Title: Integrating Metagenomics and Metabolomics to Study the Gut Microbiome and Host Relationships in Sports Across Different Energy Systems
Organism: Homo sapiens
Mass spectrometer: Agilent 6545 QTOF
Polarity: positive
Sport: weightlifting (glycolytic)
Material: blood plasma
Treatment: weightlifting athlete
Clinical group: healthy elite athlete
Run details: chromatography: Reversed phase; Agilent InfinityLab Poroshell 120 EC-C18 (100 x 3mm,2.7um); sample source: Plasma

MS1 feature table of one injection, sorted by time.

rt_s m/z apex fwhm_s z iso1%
722 604.274 1.6e3 9 - -
722 165.054 1.3e3 35 - -
723 1025.691 8.0e3 4 1 60
723 485.264 5.8e3 7 1 30
723 810.989 5.7e3 4 2 82
723 867.358 5.4e3 6 1 37
723 1027.670 5.3e3 6 1 52
723 794.014 3.9e3 4 2 115
723 533.840 3.8e3 4 2 80
723 1050.665 3.6e3 4 - -
723 617.278 3.5e3 7 - -
723 606.308 3.2e3 9 1 47
723 639.435 3.2e3 5 - -
723 258.110 3.0e3 6 - -
723 533.342 2.9e3 7 - -
723 1056.620 2.5e3 5 1 73
723 775.013 2.5e3 5 - -
723 624.281 2.4e3 7 1 63
723 802.504 2.3e3 4 - -
723 545.405 2.0e3 8 - -
723 1092.601 1.9e3 4 - -
723 1094.608 1.7e3 5 - -
723 314.030 1.6e3 5 - -
723 529.316 1.4e3 5 - -
723 806.012 1.4e3 4 - -
723 227.201 1.4e3 23 - -
723 714.345 1.2e3 5 - -
724 564.325 8.4e3 8 1 29
724 550.316 8.1e3 5 2 50
724 1081.658 7.0e3 4 1 60
724 548.813 6.9e3 4 2 83
724 1087.669 6.0e3 5 1 59
724 809.487 5.7e3 4 2 127
724 125.000 5.6e3 6 - -
724 1034.689 5.3e3 4 2 146
724 576.274 5.1e3 5 - -
724 578.276 5.0e3 6 - -
724 1017.689 4.3e3 5 1 61
724 541.329 4.3e3 7 1 29
724 590.331 3.1e3 5 1 49
724 805.509 3.0e3 6 - -
724 592.320 1.9e3 9 1 48
724 593.280 1.9e3 6 - -
724 559.803 1.8e3 6 1 56
724 820.478 1.7e3 4 - -
724 166.063 1.5e3 5 - -
724 809.353 1.3e3 5 - -
724 612.324 1.2e3 8 - -
725 579.274 3.3e3 6 - -
725 580.273 2.9e3 7 - -
725 605.277 2.1e3 9 - -
725 240.100 1.9e3 6 - -
725 501.237 1.8e3 6 - -
725 831.336 1.7e3 8 - -
725 796.587 1.3e3 16 - -
726 644.263 3.3e3 11 - -
726 277.180 3.0e3 4 - -
726 689.262 2.9e3 11 - -
726 613.243 1.8e3 11 - -
726 556.406 1.5e3 10 - -
726 614.251 1.5e3 9 - -
727 417.336 3.4e3 4 - -
727 476.374 3.3e3 4 - -
727 428.375 2.6e3 8 1 31
727 632.312 2.4e3 11 - -
728 224.128 4.5e3 90 1 22
729 433.176 2.0e3 3 - -
729 600.433 1.2e3 24 - -
730 414.359 2.0e3 7 - -
730 568.428 1.6e3 46 - -
730 118.097 1.4e3 29 - -
730 161.133 1.4e3 29 - -
730 480.309 1.4e3 6 - -
730 106.992 1.2e3 11 - -
731 530.324 4.7e3 4 1 23
731 365.136 2.8e3 13 - -
731 325.144 1.4e3 4 - -
732 163.076 5.8e3 11 - -
732 299.162 5.5e3 5 - -
732 421.233 4.7e3 4 - -
732 445.295 1.9e3 4 - -
732 551.388 1.5e3 6 - -
732 96.938 1.5e3 16 - -
733 548.373 7.2e3 5 1 40
733 105.034 5.5e3 10 - -
733 309.280 2.1e3 5 - -
733 121.039 1.2e3 8 - -
734 560.312 3.0e3 5 - -
734 397.294 1.4e3 4 - -
734 89.940 1.2e3 28 - -
735 594.353 3.3e3 3 - -
735 394.329 1.3e3 6 - -
736 532.339 7.7e3 5 - -
736 225.184 1.9e3 3 - -
736 548.311 1.8e3 4 - -
737 416.372 2.7e3 6 1 30
737 534.291 1.3e3 6 - -
740 452.374 6.7e3 4 - -
740 358.369 3.3e3 5 - -
740 458.349 2.8e3 4 - -
740 414.359 2.8e3 6 1 41
740 219.175 2.4e3 5 - -
740 452.395 1.6e3 5 - -
740 271.320 1.3e3 3 - -
741 468.309 1.8e3 4 - -
741 121.072 1.7e3 19 - -
741 221.154 1.6e3 19 - -
742 309.327 5.3e3 4 - -
742 385.380 1.8e3 6 - -
742 288.255 1.5e3 7 - -
742 112.099 1.2e3 51 - -
743 101.060 7.4e3 5 - -
743 398.364 5.5e3 7 1 40
743 111.044 5.2e3 6 - -
743 281.173 4.7e3 5 - -
743 544.388 1.8e3 8 - -
743 386.364 1.6e3 6 - -
743 185.118 1.5e3 9 - -
743 324.327 1.2e3 6 - -
744 464.314 7.6e3 5 1 26
744 369.385 5.1e3 8 1 36
744 83.049 2.2e3 4 - -
744 440.411 2.0e3 5 - -
744 140.068 1.6e3 24 - -
744 585.375 1.4e3 63 - -
744 514.365 1.3e3 8 - -
744 74.938 1.3e3 12 - -
744 530.359 8.2e3 5 1 33
744 522.877 2.3e3 6 - -
744 630.283 1.3e3 5 - -
745 548.311 4.3e3 3 - -
745 492.347 2.5e3 6 - -
745 158.154 1.8e3 9 - -
745 546.334 1.7e3 4 - -
745 796.584 1.7e3 16 - -
745 609.275 1.7e3 4 - -
745 667.234 1.3e3 4 - -
746 223.064 7.1e3 4 - -
746 500.362 4.7e3 6 2 69
746 371.101 2.7e3 4 - -
746 532.379 2.4e3 8 - -
746 491.847 2.3e3 8 - -
746 632.264 2.1e3 4 - -
746 125.000 1.9e3 6 - -
746 648.305 1.2e3 4 - -
747 570.354 5.7e3 4 1 30
747 259.113 3.4e3 4 - -
747 281.051 3.1e3 6 - -
747 549.417 2.6e3 5 - -
748 478.346 4.1e3 6 2 61
748 459.179 2.7e3 6 - -
748 470.337 2.6e3 4 - -
748 469.835 2.5e3 4 - -
748 528.343 1.3e3 5 - -
749 447.821 4.3e3 6 2 47
749 319.285 3.2e3 5 - -
749 341.266 2.4e3 5 - -
749 421.224 1.8e3 9 - -
749 894.637 1.3e3 7 1 90
750 270.316 8.6e3 6 1 22
750 456.335 3.9e3 7 2 68
750 443.206 3.2e3 5 - -
751 850.611 3.8e3 6 1 56
751 425.809 3.6e3 5 2 43
751 548.336 2.7e3 3 - -
751 386.364 2.4e3 4 - -
751 161.096 2.2e3 5 - -
751 273.185 2.2e3 5 - -
751 123.117 1.7e3 10 - -
752 355.070 7.1e3 5 1 35
752 372.102 3.1e3 3 - -
752 149.059 2.6e3 5 - -
752 412.093 2.2e3 4 - -
752 417.298 1.8e3 6 - -
752 298.084 1.8e3 4 - -
752 114.091 1.5e3 46 - -
753 149.045 8.1e3 5 - -
753 371.101 6.2e3 5 - -
753 297.082 5.1e3 7 - -
753 411.094 4.6e3 4 - -
753 207.032 4.5e3 4 - -
753 209.012 1.9e3 4 - -
753 230.248 1.3e3 21 - -
754 324.363 4.0e3 7 - -
754 464.315 1.5e3 4 - -
756 599.287 5.3e3 4 1 26
756 399.178 2.3e3 6 - -
757 111.008 8.1e3 5 - -
757 259.155 7.8e3 5 - -
757 93.034 6.8e3 5 - -
757 361.223 6.8e3 5 1 29
757 139.003 6.5e3 5 - -
757 121.040 6.5e3 5 - -
757 306.091 4.3e3 4 - -
757 718.575 3.5e3 12 - -
757 313.155 3.5e3 4 - -
757 689.558 3.3e3 5 1 40
757 598.280 2.9e3 4 - -
757 291.068 2.8e3 4 - -
757 385.308 2.8e3 6 - -
